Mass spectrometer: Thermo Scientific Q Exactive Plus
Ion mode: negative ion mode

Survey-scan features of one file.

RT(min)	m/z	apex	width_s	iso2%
16.62	169.0257	5.3e5	5	-
16.62	116.9209	2.4e5	9	-
16.65	101.9338	1.4e5	15	-
16.65	84.9908	1.9e5	9	-
16.65	90.0098	1.2e5	2	-
16.65	131.0364	1.0e5	2	-
16.65	145.0521	9.8e4	2	-
16.69	90.0098	1.9e5	2	-
16.69	131.0364	1.8e5	2	-
16.69	145.0521	1.4e5	2	-
16.69	116.0255	1.0e5	2	-
16.69	130.0412	1.0e5	2	9
16.69	107.0364	8.1e4	2	-
16.72	902.6376	1.3e5	6	17
16.72	863.6244	1.3e5	6	15
16.74	101.9338	1.6e5	8	-
16.76	113.9263	1.1e5	16	-
16.76	421.3327	9.8e4	4	6
16.82	169.0256	3.7e5	11	-
16.82	726.6259	9.0e4	21	-
16.83	90.0098	1.5e5	2	-
16.83	101.9338	1.5e5	3	-
16.83	131.0364	1.1e5	3	-
16.83	116.0255	8.9e4	3	-
16.87	116.9286	1.9e5	16	-
16.87	90.0098	8.7e4	2	-
16.90	116.9209	2.8e5	15	-
16.90	116.9285	2.3e5	2	-
16.90	441.3588	1.2e5	3	5
16.90	142.9677	1.1e5	35	-
16.92	101.9338	2.0e5	4	-
16.93	169.0256	5.0e5	3	-
16.93	139.9446	1.4e5	11	-
16.93	251.9483	1.1e5	23	-
16.94	84.9908	4.0e5	11	-
16.94	116.9285	3.6e5	17	-
16.94	765.6590	2.7e5	21	-
16.94	99.9259	2.4e5	45	-
16.94	113.9263	1.5e5	9	-
16.94	184.9346	1.0e5	5	-
16.95	142.9677	1.6e5	8	44
16.95	98.9392	8.3e4	9	-
16.96	101.9338	2.0e5	9	-
16.99	90.0098	8.9e4	6	-
17.00	106.0411	8.5e5	3	-
17.05	84.9908	3.8e5	6	-
17.05	106.0411	3.7e5	2	-
17.12	381.3377	5.5e5	5	4
17.12	106.0411	5.1e5	3	-
17.12	101.9338	1.8e5	3	-
17.12	440.3384	1.1e5	5	6
17.12	355.3221	7.3e5	5	3
17.12	466.3541	9.9e4	5	5
17.12	383.3170	9.1e4	7	-
17.19	90.0097	1.2e5	2	-
17.19	131.0364	1.0e5	5	-
17.19	145.0520	8.4e4	4	-
17.20	113.9262	1.5e5	9	-
17.21	169.0256	3.9e5	21	-
17.22	84.9908	4.2e5	11	-
17.22	89.0245	7.3e4	69	-
17.24	139.9446	1.5e5	18	-
17.24	105.9605	7.5e4	48	-
17.24	196.0365	1.9e5	6	-
17.29	441.3588	2.2e5	4	5
17.30	621.4376	1.5e5	4	9
17.30	90.0098	9.3e4	1	-
17.30	131.0365	9.2e4	4	-
17.31	101.9338	2.2e5	17	-
17.32	116.9209	3.7e5	30	-
17.32	113.9263	1.5e5	6	-
17.32	98.9392	8.9e4	23	-
17.33	139.9447	1.7e5	6	-
17.35	116.9285	3.1e5	11	-
17.35	151.9966	1.8e5	23	-
17.36	84.0091	8.4e5	6	-
17.39	106.0411	8.0e5	2	-
17.39	84.9908	5.7e5	3	-
17.39	113.9262	1.2e5	5	-
17.40	80.0118	1.4e5	4	-
17.41	84.9908	7.2e5	6	-
17.41	196.0365	1.1e5	5	-
17.41	485.2729	1.1e5	2	9
17.41	765.6590	9.5e4	12	-
17.41	100.9856	9.3e4	13	-
17.43	106.0411	3.9e5	2	-
17.45	101.9338	1.7e5	3	-
17.45	116.9209	3.1e5	5	-
17.46	151.9966	1.5e5	4	-
17.46	80.0119	1.3e5	2	-
17.48	106.0412	1.3e5	2	-
17.50	811.5932	3.2e5	5	17
17.50	772.5811	2.2e5	5	15
17.51	131.0364	1.2e5	2	-
17.51	441.3589	1.2e5	4	-
17.51	557.4579	7.3e4	30	10
17.52	113.9263	1.4e5	5	-
17.54	116.9209	3.3e5	4	-
17.55	98.9392	9.6e4	7	-
17.56	90.0098	1.2e5	2	-
